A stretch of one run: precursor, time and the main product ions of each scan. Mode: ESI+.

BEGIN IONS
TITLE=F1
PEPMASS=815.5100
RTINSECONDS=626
113.103 5
165.180 4
309.197 3
475.199 6
530.355 6
535.179 3
561.378 8
575.504 5
606.995 4
627.241 3
633.441 4
637.985 4
760.308 4
815.499 100
END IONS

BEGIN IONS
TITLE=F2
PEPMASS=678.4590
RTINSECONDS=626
163.108 55
177.111 60
247.211 55
268.261 33
325.880 34
331.129 39
345.219 46
359.222 34
363.205 33
368.704 51
451.767 47
602.451 39
661.454 100
670.350 35
END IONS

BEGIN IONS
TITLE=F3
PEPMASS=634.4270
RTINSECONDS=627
89.059 45
133.086 100
166.091 62
210.125 45
246.150 34
262.119 35
291.230 48
291.242 65
297.233 53
407.300 35
465.197 34
536.400 40
600.357 73
634.418 69
END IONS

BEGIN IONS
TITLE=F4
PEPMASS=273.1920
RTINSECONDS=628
102.065 20
119.086 23
145.023 17
147.116 17
173.137 25
215.098 17
217.160 33
224.050 17
224.960 26
225.866 22
233.070 18
244.119 31
258.127 45
259.141 100
END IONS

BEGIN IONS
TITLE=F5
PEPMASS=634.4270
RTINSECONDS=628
105.073 21
133.083 42
158.093 28
302.089 30
311.265 19
323.136 20
468.867 34
471.216 29
512.091 21
535.381 22
542.762 29
588.434 29
618.706 56
634.428 100
END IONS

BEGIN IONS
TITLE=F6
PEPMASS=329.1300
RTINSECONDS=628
81.078 37
111.008 75
111.126 100
129.020 70
131.082 49
157.110 45
187.113 37
224.163 38
240.099 88
286.169 52
288.244 48
289.279 70
301.259 56
313.199 52
END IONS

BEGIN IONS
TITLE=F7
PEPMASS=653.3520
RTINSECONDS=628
199.083 5
210.083 5
238.122 7
337.050 5
337.172 8
372.167 8
483.306 8
525.432 5
555.856 5
593.334 22
594.331 7
594.359 11
617.211 6
653.354 100
END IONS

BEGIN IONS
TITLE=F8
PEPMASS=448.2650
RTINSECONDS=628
112.117 9
151.076 7
162.134 8
281.917 10
321.203 8
366.315 100
366.338 11
367.187 21
367.203 20
367.321 15
408.130 8
409.197 20
430.343 9
448.262 13
END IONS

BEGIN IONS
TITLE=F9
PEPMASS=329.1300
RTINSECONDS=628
95.089 23
111.008 22
111.014 34
129.015 28
129.022 100
131.087 27
139.003 42
139.014 21
248.046 19
259.146 18
289.273 31
299.673 25
301.258 24
312.182 22
END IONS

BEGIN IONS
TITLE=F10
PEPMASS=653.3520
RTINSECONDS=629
238.115 9
281.142 12
376.316 12
450.438 4
491.145 4
503.199 4
525.779 5
545.367 5
556.433 4
593.358 5
593.388 8
594.353 5
631.314 4
653.353 100
END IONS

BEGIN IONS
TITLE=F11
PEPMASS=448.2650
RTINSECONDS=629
151.071 7
185.088 10
227.020 9
337.192 13
366.055 8
366.316 100
366.335 59
367.197 25
367.316 27
367.331 14
384.305 9
407.264 10
408.156 8
409.202 8
END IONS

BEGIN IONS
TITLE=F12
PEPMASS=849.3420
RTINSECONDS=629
367.135 1
539.203 1
720.793 1
763.344 1
797.314 1
806.823 1
849.342 100
END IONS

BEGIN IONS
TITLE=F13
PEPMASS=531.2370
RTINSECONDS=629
287.124 32
409.137 100
411.307 78
411.320 38
412.339 61
489.413 32
END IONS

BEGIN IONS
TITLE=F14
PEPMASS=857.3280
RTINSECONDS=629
155.069 3
155.077 2
421.138 2
453.179 1
459.190 2
571.885 2
641.224 2
745.281 2
778.400 1
786.100 1
786.951 1
798.359 2
843.894 2
857.331 100
END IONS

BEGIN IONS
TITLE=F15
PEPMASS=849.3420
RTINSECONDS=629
117.093 1
367.140 1
711.293 1
720.790 1
797.327 1
849.342 100
END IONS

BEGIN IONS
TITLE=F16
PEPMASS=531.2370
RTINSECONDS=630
411.306 100
411.321 38
END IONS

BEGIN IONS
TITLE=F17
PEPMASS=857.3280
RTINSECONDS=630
155.079 3
367.155 2
469.144 2
596.891 2
617.234 3
662.192 3
688.417 2
728.768 2
751.421 2
804.529 2
814.842 4
823.669 3
826.418 2
857.333 100
END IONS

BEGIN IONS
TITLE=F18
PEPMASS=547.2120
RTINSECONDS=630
204.078 34
235.163 41
255.196 39
265.107 51
268.060 40
276.193 41
277.030 35
421.822 39
449.411 52
465.322 83
466.312 33
474.253 61
507.330 100
508.160 52
END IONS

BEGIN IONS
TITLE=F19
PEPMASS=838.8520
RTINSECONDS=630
144.076 23
155.070 41
237.043 29
238.038 24
413.178 22
573.301 48
664.314 51
694.357 23
723.299 44
735.909 23
743.811 25
758.176 100
791.029 60
830.663 36
END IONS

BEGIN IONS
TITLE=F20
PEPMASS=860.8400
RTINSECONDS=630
222.118 3
453.176 6
476.164 5
561.195 5
633.315 5
688.272 4
688.766 9
731.278 10
731.773 6
779.966 6
797.751 7
817.347 6
817.815 6
860.839 100
END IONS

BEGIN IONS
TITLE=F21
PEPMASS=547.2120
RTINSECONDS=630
119.957 61
133.065 70
154.036 61
226.081 63
249.264 54
289.002 46
351.036 74
351.322 67
362.183 43
367.206 59
374.337 48
417.318 100
501.256 78
529.245 44
END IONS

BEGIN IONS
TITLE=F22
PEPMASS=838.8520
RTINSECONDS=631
69.034 100
330.175 82
345.158 98
405.095 64
560.610 51
699.759 71
711.256 60
739.646 58
757.409 62
770.316 51
780.085 60
797.342 51
831.906 58
833.378 56
END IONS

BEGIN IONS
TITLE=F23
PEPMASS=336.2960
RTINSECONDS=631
69.070 17
81.070 38
83.085 18
91.055 27
93.070 29
95.087 100
97.106 17
105.070 26
107.086 33
109.102 48
119.087 26
123.121 19
133.102 18
135.115 18
END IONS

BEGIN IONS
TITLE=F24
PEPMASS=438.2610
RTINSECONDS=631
91.063 31
93.070 39
94.084 32
112.117 51
133.093 89
139.007 34
161.137 40
184.033 59
227.146 39
245.871 31
321.193 33
397.161 33
397.189 56
421.226 100
END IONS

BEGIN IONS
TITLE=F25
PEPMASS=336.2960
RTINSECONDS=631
81.070 51
83.085 27
95.086 100
97.102 44
105.071 30
107.085 30
109.103 61
119.087 27
121.102 40
123.119 35
133.100 27
135.114 39
135.124 19
301.286 20
END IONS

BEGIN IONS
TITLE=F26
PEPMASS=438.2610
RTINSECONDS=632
116.064 39
120.066 36
133.088 49
138.108 100
209.060 38
265.104 75
315.800 39
339.182 43
351.219 57
357.141 61
371.170 39
372.268 42
377.330 39
378.219 36
END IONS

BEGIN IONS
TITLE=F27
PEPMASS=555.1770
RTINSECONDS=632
89.062 50
133.087 49
133.098 42
152.045 61
219.174 94
241.037 60
241.162 33
242.054 46
259.052 41
273.073 35
371.224 100
476.214 39
524.163 39
524.189 35
END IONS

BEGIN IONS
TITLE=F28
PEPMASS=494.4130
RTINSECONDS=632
123.125 43
195.124 47
221.095 51
224.076 54
229.197 92
260.139 38
324.208 45
355.232 39
385.172 49
386.178 33
386.196 41
395.170 100
401.349 34
435.248 33
END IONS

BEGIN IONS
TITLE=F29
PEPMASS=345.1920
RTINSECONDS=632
105.077 100
107.022 56
144.091 54
149.095 38
159.115 39
176.030 48
185.075 45
194.060 38
220.130 38
257.136 86
304.271 82
305.103 51
305.247 55
317.151 70
END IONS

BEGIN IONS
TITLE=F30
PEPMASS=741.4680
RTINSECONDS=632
189.135 61
257.010 33
285.252 100
315.253 34
469.312 35
474.293 38
518.350 35
575.280 34
591.864 37
623.418 30
636.836 55
697.668 35
700.353 32
716.370 39
END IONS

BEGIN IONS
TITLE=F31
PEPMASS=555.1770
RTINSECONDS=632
84.046 19
89.066 42
133.092 100
147.104 20
149.064 19
152.045 41
195.056 20
219.176 47
241.039 23
242.045 40
243.052 19
403.148 40
474.172 24
524.181 42
END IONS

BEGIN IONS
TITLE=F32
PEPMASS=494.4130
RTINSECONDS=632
60.055 55
127.071 57
130.035 53
133.091 100
191.091 63
223.078 59
252.099 61
261.178 55
289.162 53
301.152 59
315.200 61
334.134 80
416.185 57
467.309 61
END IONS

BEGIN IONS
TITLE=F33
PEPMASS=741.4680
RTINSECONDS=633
183.174 54
206.893 36
207.071 41
246.142 41
426.201 47
485.306 100
530.862 47
532.853 38
582.859 67
608.567 73
663.416 47
680.756 37
733.923 59
734.288 50
END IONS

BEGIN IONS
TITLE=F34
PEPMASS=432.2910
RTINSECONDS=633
109.103 38
138.068 57
145.098 64
151.012 64
173.008 38
239.179 53
267.286 84
273.129 47
290.281 49
343.055 53
347.187 46
351.199 70
391.216 100
391.258 49
END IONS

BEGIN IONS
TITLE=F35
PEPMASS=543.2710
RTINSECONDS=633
149.106 12
225.116 16
248.956 19
261.220 18
261.231 20
334.251 29
379.155 26
379.172 14
461.181 13
463.253 100
463.274 76
464.260 40
502.317 22
535.569 13
END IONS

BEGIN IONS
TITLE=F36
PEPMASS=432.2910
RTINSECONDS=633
111.120 30
173.096 44
201.132 30
221.187 54
223.052 39
229.200 34
267.178 72
293.135 31
317.219 38
323.154 31
391.199 70
391.233 100
392.264 31
393.119 32
END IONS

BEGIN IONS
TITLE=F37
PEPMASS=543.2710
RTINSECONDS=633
207.152 11
215.099 13
379.146 9
379.163 24
379.180 11
401.315 8
443.803 10
463.256 100
464.249 9
464.269 17
465.262 11
508.348 13
511.136 8
515.409 10
END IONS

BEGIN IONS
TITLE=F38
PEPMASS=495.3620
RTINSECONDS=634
71.088 48
73.066 26
85.101 24
89.057 59
89.063 57
133.082 71
133.090 100
177.112 29
376.258 25
386.321 22
421.264 25
462.116 25
467.305 25
495.366 42
END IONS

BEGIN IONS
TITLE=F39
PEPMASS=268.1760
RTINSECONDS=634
117.061 10
130.067 9
156.085 9
168.081 19
169.089 14
170.095 24
182.098 100
183.100 25
196.111 48
196.121 14
197.116 10
214.160 13
238.130 10
238.161 12
END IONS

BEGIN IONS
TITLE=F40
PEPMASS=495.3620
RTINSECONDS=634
85.100 21
89.059 100
89.065 80
90.060 20
113.135 30
133.085 64
177.110 24
249.187 37
297.311 19
372.342 18
417.265 32
454.278 18
455.237 18
495.362 52
END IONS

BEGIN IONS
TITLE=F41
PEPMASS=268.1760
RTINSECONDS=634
130.062 20
157.088 13
163.110 16
168.083 24
180.085 13
182.098 100
183.096 16
183.106 20
196.110 26
197.114 15
211.101 10
225.057 11
253.152 17
266.203 19
END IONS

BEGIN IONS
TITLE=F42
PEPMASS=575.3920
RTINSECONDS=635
175.070 74
540.385 100
556.937 84
END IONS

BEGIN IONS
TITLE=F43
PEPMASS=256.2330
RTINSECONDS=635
81.071 20
83.088 15
92.054 14
97.071 23
102.089 24
116.109 100
142.121 18
143.085 20
157.110 24
172.090 33
172.171 26
175.085 23
185.125 21
214.102 15
END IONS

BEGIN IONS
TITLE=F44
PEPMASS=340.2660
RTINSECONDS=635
70.980 38
105.074 29
114.099 40
125.101 45
136.882 31
212.063 29
237.101 35
241.018 44
299.170 29
301.075 48
316.308 47
324.195 100
333.955 50
340.266 66
END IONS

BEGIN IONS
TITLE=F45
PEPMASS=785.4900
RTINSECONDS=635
353.174 49
386.081 49
453.126 79
503.800 100
508.251 62
559.334 49
653.319 47
655.298 55
666.419 77
722.439 55
726.279 51
744.329 47
756.287 53
769.557 51
END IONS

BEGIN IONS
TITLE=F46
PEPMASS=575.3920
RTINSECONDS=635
112.115 53
144.083 56
257.260 71
379.170 56
516.861 100
END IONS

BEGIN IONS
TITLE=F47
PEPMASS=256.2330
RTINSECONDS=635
69.069 30
71.088 22
102.091 46
116.105 100
116.115 22
133.055 49
135.103 55
144.139 43
160.061 22
172.170 29
183.087 36
187.142 21
201.129 39
227.104 25
END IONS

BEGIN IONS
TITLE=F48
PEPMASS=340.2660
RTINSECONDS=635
137.130 42
154.137 47
155.068 41
193.108 100
197.114 37
225.089 64
239.089 61
244.013 37
244.184 39
295.163 44
296.221 42
299.236 52
324.081 41
324.197 47
END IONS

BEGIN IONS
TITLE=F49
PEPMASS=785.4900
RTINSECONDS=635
487.339 52
534.407 45
536.310 45
554.922 44
562.239 45
570.906 41
572.387 41
624.331 44
674.634 52
703.445 47
727.356 53
746.766 50
763.894 100
764.426 50
END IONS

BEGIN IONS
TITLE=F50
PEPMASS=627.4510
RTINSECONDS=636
71.086 14
86.114 13
89.058 94
133.088 100
177.117 32
213.228 12
214.230 11
235.127 12
257.243 21
385.175 11
500.810 30
561.385 13
588.120 12
597.355 20
END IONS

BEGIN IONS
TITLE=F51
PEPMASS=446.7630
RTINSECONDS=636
87.045 47
89.061 68
121.071 100
185.100 34
193.108 36
217.051 62
217.069 34
247.209 35
309.119 69
345.143 36
360.277 45
361.185 51
365.219 44
401.216 34
END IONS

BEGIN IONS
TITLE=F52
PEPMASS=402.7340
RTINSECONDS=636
58.040 38
69.074 42
175.150 44
184.123 50
203.922 42
256.272 77
321.323 65
321.891 71
339.189 42
356.333 100
361.173 65
363.105 85
363.146 70
363.247 55
END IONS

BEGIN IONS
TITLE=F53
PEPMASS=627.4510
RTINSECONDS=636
89.061 58
131.072 12
133.086 100
133.101 14
134.088 11
134.096 32
177.115 25
221.141 24
345.192 15
378.187 12
495.405 25
581.320 12
581.373 14
608.879 14
END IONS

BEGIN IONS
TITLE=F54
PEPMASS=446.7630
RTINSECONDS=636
139.046 45
167.011 52
178.117 53
247.098 65
253.087 51
296.140 45
326.210 95
349.157 100
351.203 51
361.092 45
364.279 60
365.062 48
365.270 84
430.297 61
END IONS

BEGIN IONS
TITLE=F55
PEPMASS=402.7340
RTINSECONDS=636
89.058 38
106.067 22
151.153 32
180.002 62
207.070 28
293.164 28
315.144 28
321.325 96
322.276 43
324.286 32
328.244 39
363.192 31
366.411 100
367.404 30
END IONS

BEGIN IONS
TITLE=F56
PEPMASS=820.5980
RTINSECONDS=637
89.056 6
89.069 9
133.083 10
133.090 15
177.113 11
221.139 6
301.273 8
353.214 5
398.232 6
485.260 5
803.561 19
803.595 18
804.569 8
820.600 100
END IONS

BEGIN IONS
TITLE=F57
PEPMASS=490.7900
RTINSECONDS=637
137.137 66
175.120 48
180.090 49
225.136 60
238.079 63
252.141 34
274.167 40
385.332 46
433.255 56
436.160 40
450.253 49
451.284 42
464.702 37
473.376 100
END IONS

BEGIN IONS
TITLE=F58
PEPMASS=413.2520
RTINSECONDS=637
133.094 49
142.941 62
177.124 54
188.156 36
247.102 100
263.181 56
283.199 47
287.089 34
325.259 33
332.143 44
332.340 44
333.210 45
355.092 35
373.194 35
END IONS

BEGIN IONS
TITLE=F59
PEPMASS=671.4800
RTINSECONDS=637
57.077 20
89.061 64
117.090 35
133.085 100
133.093 37
169.196 20
177.111 34
258.247 22
301.078 28
349.156 20
415.277 23
433.212 21
545.405 28
605.395 21
END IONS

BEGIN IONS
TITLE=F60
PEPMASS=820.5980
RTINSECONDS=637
89.059 7
89.064 9
117.092 10
127.152 10
133.083 7
177.114 8
214.227 7
220.130 8
296.156 7
353.215 8
635.380 6
803.578 33
804.572 23
820.600 100
END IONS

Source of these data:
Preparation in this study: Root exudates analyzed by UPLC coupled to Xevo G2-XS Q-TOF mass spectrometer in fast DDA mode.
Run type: pooled QC
Dataset: CoverCrop RootExudates LCMS/MS DDA
Accession: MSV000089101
